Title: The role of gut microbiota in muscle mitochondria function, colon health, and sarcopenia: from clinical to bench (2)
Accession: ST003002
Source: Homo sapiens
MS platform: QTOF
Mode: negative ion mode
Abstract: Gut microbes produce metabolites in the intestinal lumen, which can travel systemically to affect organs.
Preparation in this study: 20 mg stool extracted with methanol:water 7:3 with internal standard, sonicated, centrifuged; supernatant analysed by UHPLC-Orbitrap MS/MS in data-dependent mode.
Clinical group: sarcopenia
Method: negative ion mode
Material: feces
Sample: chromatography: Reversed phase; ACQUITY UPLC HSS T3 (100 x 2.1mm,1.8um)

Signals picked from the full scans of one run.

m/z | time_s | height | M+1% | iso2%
284.931 | 721 | 6.7e2 | - | -
393.892 | 721 | 1.4e3 | - | -
364.938 | 722 | 7.7e2 | - | -
114.949 | 724 | 1.7e3 | - | -
197.962 | 724 | 9.9e2 | - | -
103.977 | 724 | 9.7e2 | - | -
156.944 | 724 | 7.8e2 | - | -
79.958 | 724 | 4.1e2 | - | -
325.183 | 724 | 3.5e2 | - | -
201.906 | 724 | 1.0e3 | - | -
119.947 | 724 | 8.0e2 | - | -
97.932 | 724 | 4.7e2 | - | -
485.281 | 724 | 3.6e2 | - | -
84.938 | 724 | 3.5e2 | - | -
307.263 | 725 | 7.8e2 | - | -
366.225 | 725 | 7.3e2 | - | -
138.019 | 725 | 4.4e2 | - | -
381.172 | 725 | 3.0e2 | - | -
527.256 | 726 | 1.6e3 | - | -
101.002 | 726 | 1.4e3 | - | -
361.234 | 726 | 1.3e3 | - | -
609.258 | 726 | 1.1e3 | - | -
639.554 | 726 | 6.1e2 | - | -
337.235 | 726 | 4.5e2 | - | -
283.258 | 726 | 3.9e2 | - | -
255.232 | 727 | 6.4e2 | - | -
381.007 | 727 | 1.1e3 | - | -
365.031 | 727 | 9.9e2 | - | -
395.274 | 728 | 1.0e3 | - | -
439.237 | 728 | 9.5e2 | - | -
465.302 | 728 | 7.9e2 | - | -
254.997 | 728 | 6.2e2 | - | -
538.995 | 728 | 5.2e2 | - | -
441.016 | 728 | 1.4e3 | - | -
157.035 | 728 | 1.1e3 | - | -
346.011 | 728 | 1.0e3 | - | -
412.986 | 728 | 3.7e2 | - | -
696.983 | 728 | 3.6e2 | - | -
501.025 | 729 | 1.6e3 | 41 | -
674.990 | 729 | 1.2e3 | - | -
599.005 | 729 | 1.0e3 | - | -
334.974 | 729 | 6.0e2 | - | -
756.993 | 729 | 5.7e2 | - | -
536.972 | 729 | 1.2e3 | - | -
129.024 | 729 | 5.7e2 | - | -
381.957 | 729 | 4.8e2 | - | -
618.974 | 729 | 4.1e2 | - | -
832.978 | 729 | 4.1e2 | - | -
772.970 | 730 | 1.3e3 | - | -
848.956 | 730 | 1.0e3 | - | -
694.960 | 730 | 5.9e2 | - | -
792.941 | 730 | 5.0e2 | - | -
708.940 | 730 | 1.1e3 | - | -
175.963 | 730 | 8.6e2 | - | -
174.993 | 730 | 8.3e2 | - | -
790.943 | 730 | 7.8e2 | - | -
238.969 | 730 | 6.5e2 | - | -
710.936 | 730 | 6.0e2 | - | -
570.920 | 730 | 4.7e2 | - | -
131.973 | 730 | 4.6e2 | - | -
428.962 | 730 | 4.6e2 | - | -
554.945 | 730 | 4.6e2 | - | -
866.928 | 730 | 4.4e2 | - | -
396.956 | 730 | 4.3e2 | - | -
476.962 | 730 | 3.7e2 | - | -
728.910 | 730 | 3.7e2 | - | -
982.900 | 730 | 3.3e2 | - | -
377.966 | 731 | 7.9e2 | - | -
414.929 | 731 | 7.0e2 | - | -
370.918 | 731 | 6.6e2 | - | -
156.982 | 731 | 6.5e2 | - | -
568.925 | 731 | 6.0e2 | - | -
388.888 | 731 | 5.1e2 | - | -
588.894 | 731 | 4.7e2 | - | -
202.987 | 731 | 4.4e2 | - | -
634.951 | 731 | 4.4e2 | - | -
652.923 | 731 | 3.4e2 | - | -
210.930 | 731 | 1.3e3 | - | -
632.955 | 731 | 9.1e2 | - | -
474.966 | 731 | 8.5e2 | - | -
368.922 | 731 | 6.9e2 | - | -
239.944 | 731 | 4.7e2 | - | -
372.885 | 731 | 4.2e2 | - | -
177.957 | 731 | 4.0e2 | - | -
107.929 | 731 | 3.0e2 | - | -
649.201 | 731 | 2.8e2 | - | -
415.907 | 732 | 4.7e2 | - | -
650.932 | 732 | 3.7e2 | - | -
221.024 | 732 | 3.4e2 | - | -
370.891 | 732 | 3.0e2 | - | -
386.892 | 732 | 5.0e2 | - | -
352.942 | 732 | 4.4e2 | - | -
394.281 | 732 | 3.1e2 | - | -
237.950 | 733 | 1.2e3 | - | -
270.974 | 733 | 8.6e2 | - | -
379.961 | 733 | 7.8e2 | - | -
510.904 | 733 | 2.8e2 | - | -
176.985 | 733 | 6.4e2 | - | -
263.035 | 733 | 4.6e2 | - | -
231.978 | 733 | 4.1e2 | - | -
316.978 | 733 | 3.8e2 | - | -
344.882 | 733 | 2.8e2 | - | -
212.927 | 734 | 1.1e3 | - | -
190.982 | 734 | 4.3e2 | - | -
204.000 | 734 | 8.2e2 | - | -
361.988 | 734 | 7.1e2 | - | -
61.989 | 735 | 1.1e3 | - | -
350.947 | 735 | 4.7e2 | - | -
194.880 | 735 | 3.6e2 | - | -
370.889 | 735 | 4.8e2 | - | -
346.011 | 735 | 4.0e2 | - | -
352.917 | 736 | 1.0e3 | - | -
274.917 | 736 | 6.0e2 | - | -
190.978 | 736 | 4.4e2 | - | -
212.902 | 736 | 6.0e2 | - | -
103.977 | 736 | 5.5e2 | - | -
188.882 | 736 | 5.0e2 | - | -
215.901 | 736 | 4.8e2 | - | -
981.015 | 736 | 4.0e2 | - | -
280.236 | 736 | 3.7e2 | - | -
101.002 | 736 | 3.4e2 | - | -
143.991 | 736 | 3.4e2 | - | -
129.871 | 737 | 5.9e2 | - | -
276.930 | 737 | 5.3e2 | - | -
127.874 | 737 | 4.4e2 | - | -
214.896 | 737 | 5.9e2 | - | -
213.906 | 737 | 5.0e2 | - | -
254.949 | 738 | 9.7e2 | - | -
240.924 | 738 | 7.7e2 | - | -
186.886 | 738 | 5.4e2 | - | -
206.975 | 738 | 4.5e2 | - | -
146.966 | 739 | 1.6e3 | - | -
194.955 | 739 | 1.1e3 | - | -
189.861 | 739 | 8.1e2 | - | -
141.937 | 739 | 5.4e2 | - | -
148.968 | 739 | 5.3e2 | - | -
159.939 | 739 | 4.3e2 | - | -
150.938 | 739 | 4.3e2 | - | -
145.865 | 740 | 1.1e3 | - | -
191.858 | 740 | 8.5e2 | - | -
201.957 | 740 | 8.2e2 | - | -
216.880 | 740 | 5.3e2 | - | -
168.834 | 740 | 4.9e2 | - | -
218.876 | 740 | 4.6e2 | - | -
170.833 | 740 | 4.4e2 | - | -
193.854 | 740 | 3.8e2 | - | -
114.949 | 740 | 3.5e2 | - | -
177.913 | 740 | 1.3e3 | - | -
178.951 | 740 | 4.4e2 | - | -
245.895 | 740 | 3.8e2 | - | -
147.861 | 740 | 3.7e2 | - | -
168.913 | 741 | 1.0e3 | - | -
259.816 | 741 | 9.0e2 | - | -
179.910 | 741 | 5.6e2 | - | -
232.874 | 741 | 3.4e2 | - | -
154.869 | 741 | 5.1e2 | - | -
157.863 | 741 | 3.6e2 | - | -
166.834 | 742 | 1.0e3 | - | -
170.911 | 742 | 6.6e2 | - | -
188.856 | 742 | 6.2e2 | - | -
94.981 | 742 | 5.4e2 | - | -
94.926 | 742 | 3.6e2 | - | -
192.849 | 742 | 3.4e2 | - | -
174.840 | 742 | 2.7e2 | - | -
193.815 | 742 | 1.4e3 | - | -
190.852 | 742 | 1.2e3 | - | -
171.889 | 742 | 8.9e2 | - | -
158.847 | 742 | 8.6e2 | - | -
955.968 | 742 | 8.2e2 | - | -
97.932 | 742 | 7.7e2 | - | -
172.881 | 742 | 7.6e2 | - | -
144.869 | 742 | 6.4e2 | - | -
198.808 | 742 | 5.9e2 | - | -
92.929 | 742 | 5.9e2 | - | -
196.811 | 742 | 5.5e2 | - | -
163.839 | 742 | 4.4e2 | - | -
136.891 | 743 | 1.4e3 | - | -
241.793 | 743 | 7.3e2 | - | -
216.854 | 743 | 7.0e2 | - | -
173.886 | 743 | 5.8e2 | - | -
253.845 | 744 | 3.3e2 | - | -
115.921 | 744 | 5.3e2 | - | -
197.930 | 744 | 4.3e2 | - | -
201.834 | 744 | 4.0e2 | - | -
182.930 | 744 | 3.4e2 | - | -
282.251 | 744 | 3.2e2 | - | -
222.952 | 745 | 1.4e3 | - | -
197.903 | 745 | 1.4e3 | - | -
135.896 | 745 | 5.0e2 | - | -
280.867 | 745 | 3.6e2 | - | -
146.966 | 745 | 1.0e3 | - | -
245.895 | 745 | 8.5e2 | - | -
218.874 | 745 | 4.4e2 | - | -
243.790 | 745 | 4.1e2 | - | -
217.869 | 746 | 3.9e2 | - | -
983.990 | 746 | 3.1e2 | - | -
179.910 | 746 | 3.8e2 | - | -
150.939 | 746 | 3.5e2 | - | -
173.013 | 746 | 2.9e2 | - | -
255.233 | 747 | 3.9e2 | - | -
161.914 | 747 | 2.8e2 | - | -
177.913 | 747 | 9.4e2 | - | -
201.905 | 747 | 4.0e2 | - | -
202.941 | 747 | 3.0e2 | - | -
141.017 | 748 | 4.8e2 | - | -
217.862 | 748 | 3.7e2 | - | -
59.015 | 748 | 3.3e2 | - | -
201.957 | 748 | 5.1e2 | - | -
232.975 | 748 | 3.5e2 | - | -
170.910 | 749 | 3.5e2 | - | -
514.892 | 750 | 3.6e2 | - | -
208.931 | 750 | 3.0e2 | - | -
195.933 | 750 | 1.1e3 | - | -
177.845 | 751 | 1.0e3 | - | -
148.968 | 751 | 4.3e2 | - | -
178.951 | 751 | 3.9e2 | - | -
184.884 | 751 | 4.4e2 | - | -
119.947 | 752 | 4.5e2 | - | -
186.883 | 752 | 3.7e2 | - | -
173.886 | 752 | 3.0e2 | - | -
92.929 | 753 | 3.0e2 | - | -
223.849 | 754 | 1.0e3 | - | -
181.839 | 754 | 4.1e2 | - | -
217.866 | 754 | 3.7e2 | - | -
198.907 | 754 | 1.1e3 | - | -
200.905 | 754 | 4.1e2 | - | -
203.887 | 754 | 3.0e2 | - | -
179.841 | 755 | 9.0e2 | - | -
249.977 | 755 | 4.9e2 | - | -
143.865 | 755 | 1.6e3 | - | -
201.889 | 755 | 4.3e2 | - | -
255.859 | 755 | 3.4e2 | - | -
189.957 | 756 | 3.7e2 | - | -
216.879 | 756 | 2.4e2 | - | -
127.871 | 756 | 5.3e2 | - | -
117.020 | 756 | 3.1e2 | - | -
181.937 | 757 | 4.0e2 | - | -
255.232 | 757 | 3.6e2 | - | -
125.874 | 757 | 8.3e2 | - | -
165.912 | 757 | 3.5e2 | - | -
187.860 | 757 | 3.4e2 | - | -
268.954 | 758 | 3.3e2 | - | -
226.824 | 759 | 4.3e2 | - | -
260.873 | 760 | 3.5e2 | - | -
243.845 | 761 | 6.9e2 | - | -
113.989 | 761 | 3.8e2 | - | -
195.877 | 761 | 3.1e2 | - | -
352.823 | 761 | 9.9e2 | - | -
150.938 | 761 | 6.6e2 | - | -
196.885 | 762 | 5.6e2 | - | -
374.805 | 762 | 4.9e2 | - | -
272.828 | 762 | 3.9e2 | - | -
118.942 | 762 | 3.7e2 | - | -
332.837 | 762 | 3.1e2 | - | -
115.921 | 762 | 4.1e2 | - | -
254.949 | 763 | 1.8e3 | - | -
179.882 | 763 | 1.0e3 | - | -
166.910 | 763 | 8.6e2 | - | -
314.875 | 763 | 5.4e2 | - | -
257.924 | 763 | 4.4e2 | - | -
983.990 | 763 | 3.6e2 | - | -
151.887 | 763 | 1.5e3 | - | -
218.886 | 763 | 5.3e2 | - | -
218.905 | 763 | 4.7e2 | - | -
250.846 | 763 | 4.2e2 | - | -
209.903 | 764 | 3.3e2 | - | -
152.918 | 764 | 6.4e2 | - | -
259.838 | 764 | 3.8e2 | - | -
488.739 | 764 | 3.2e2 | - | -
252.843 | 764 | 2.8e2 | - | -
81.954 | 765 | 1.4e3 | - | -
196.924 | 765 | 4.2e2 | - | -
234.871 | 765 | 3.6e2 | - | -
330.842 | 765 | 1.6e3 | - | -
238.888 | 765 | 7.0e2 | - | -
249.839 | 765 | 6.1e2 | - | -
384.760 | 765 | 5.7e2 | - | -
503.701 | 765 | 4.7e2 | - | -
254.856 | 766 | 1.8e3 | - | -
450.789 | 766 | 3.3e2 | - | -
368.789 | 767 | 6.6e2 | - | -
245.843 | 767 | 4.9e2 | - | -
212.901 | 767 | 4.4e2 | - | -
367.788 | 767 | 6.5e2 | - | -
336.857 | 768 | 5.0e2 | - | -
87.926 | 768 | 4.4e2 | - | -
168.910 | 768 | 4.1e2 | - | -
95.952 | 768 | 3.7e2 | - | -
110.984 | 768 | 2.4e2 | - | -
265.918 | 768 | 3.9e2 | - | -
270.829 | 769 | 1.1e3 | - | -
390.772 | 769 | 3.9e2 | - | -
226.824 | 769 | 3.7e2 | - | -
183.877 | 770 | 4.8e2 | - | -
248.845 | 770 | 7.5e2 | - | -
329.841 | 770 | 6.9e2 | - | -
178.951 | 771 | 1.1e3 | - | -
203.857 | 771 | 5.2e2 | - | -
162.893 | 771 | 3.1e2 | - | -
346.814 | 772 | 5.6e2 | - | -
287.831 | 772 | 5.4e2 | - | -
305.797 | 773 | 5.6e2 | - | -
251.846 | 773 | 3.2e2 | - | -
389.769 | 774 | 7.0e2 | - | -
180.831 | 775 | 5.4e2 | - | -
200.945 | 775 | 4.2e2 | - | -
265.919 | 775 | 2.5e2 | - | -
172.881 | 777 | 2.9e2 | - | -
245.865 | 778 | 6.9e2 | - | -
194.893 | 778 | 2.9e2 | - | -
249.843 | 779 | 3.8e2 | - | -
405.827 | 780 | 3.6e2 | - | -
198.907 | 780 | 2.8e2 | - | -
198.809 | 781 | 3.7e2 | - | -
981.016 | 783 | 2.6e2 | - | -
514.891 | 785 | 3.0e2 | - | -
178.963 | 785 | 4.0e2 | - | -
87.926 | 785 | 3.4e2 | - | -
152.918 | 785 | 3.1e2 | - | -
113.989 | 787 | 3.2e2 | - | -
200.945 | 790 | 3.3e2 | - | -
249.845 | 791 | 2.7e2 | - | -
223.822 | 791 | 3.6e2 | - | -
221.825 | 792 | 6.7e2 | - | -
207.967 | 792 | 3.2e2 | - | -
245.867 | 792 | 7.2e2 | - | -
983.990 | 792 | 3.0e2 | - | -
87.926 | 795 | 3.0e2 | - | -
209.948 | 797 | 3.7e2 | - | -
157.863 | 798 | 4.2e2 | - | -
149.918 | 802 | 4.0e2 | - | -
146.938 | 803 | 2.8e2 | - | -
117.020 | 803 | 2.7e2 | - | -
192.932 | 805 | 3.0e2 | - | -
955.968 | 806 | 2.9e2 | - | -
194.956 | 807 | 3.7e2 | - | -
255.821 | 809 | 4.1e2 | - | -
195.906 | 809 | 3.7e2 | - | -
139.873 | 809 | 3.4e2 | - | -
168.913 | 809 | 2.7e2 | - | -
87.926 | 810 | 3.5e2 | - | -
209.948 | 810 | 3.7e2 | - | -
141.844 | 810 | 3.1e2 | - | -
393.893 | 811 | 3.1e2 | - | -
181.938 | 812 | 3.0e2 | - | -
203.858 | 814 | 4.3e2 | - | -
183.878 | 814 | 3.3e2 | - | -
275.824 | 814 | 3.0e2 | - | -
981.015 | 815 | 3.5e2 | - | -
149.917 | 815 | 3.8e2 | - | -
146.939 | 817 | 3.2e2 | - | -
139.873 | 818 | 3.3e2 | - | -
217.861 | 819 | 2.9e2 | - | -
157.863 | 819 | 2.8e2 | - | -
223.822 | 820 | 3.1e2 | - | -
87.926 | 820 | 2.9e2 | - | -
204.863 | 821 | 3.3e2 | - | -
183.877 | 821 | 2.9e2 | - | -
194.956 | 822 | 2.7e2 | - | -
166.834 | 822 | 2.5e2 | - | -
203.858 | 823 | 3.0e2 | - | -
250.981 | 824 | 3.0e2 | - | -
292.895 | 827 | 3.2e2 | - | -
255.232 | 827 | 3.7e2 | - | -
180.830 | 828 | 2.9e2 | - | -
143.991 | 828 | 3.0e2 | - | -
162.807 | 829 | 2.9e2 | - | -
268.952 | 829 | 2.8e2 | - | -
87.926 | 830 | 3.2e2 | - | -
113.989 | 832 | 3.0e2 | - | -
255.860 | 835 | 3.0e2 | - | -
246.870 | 837 | 2.7e2 | - | -
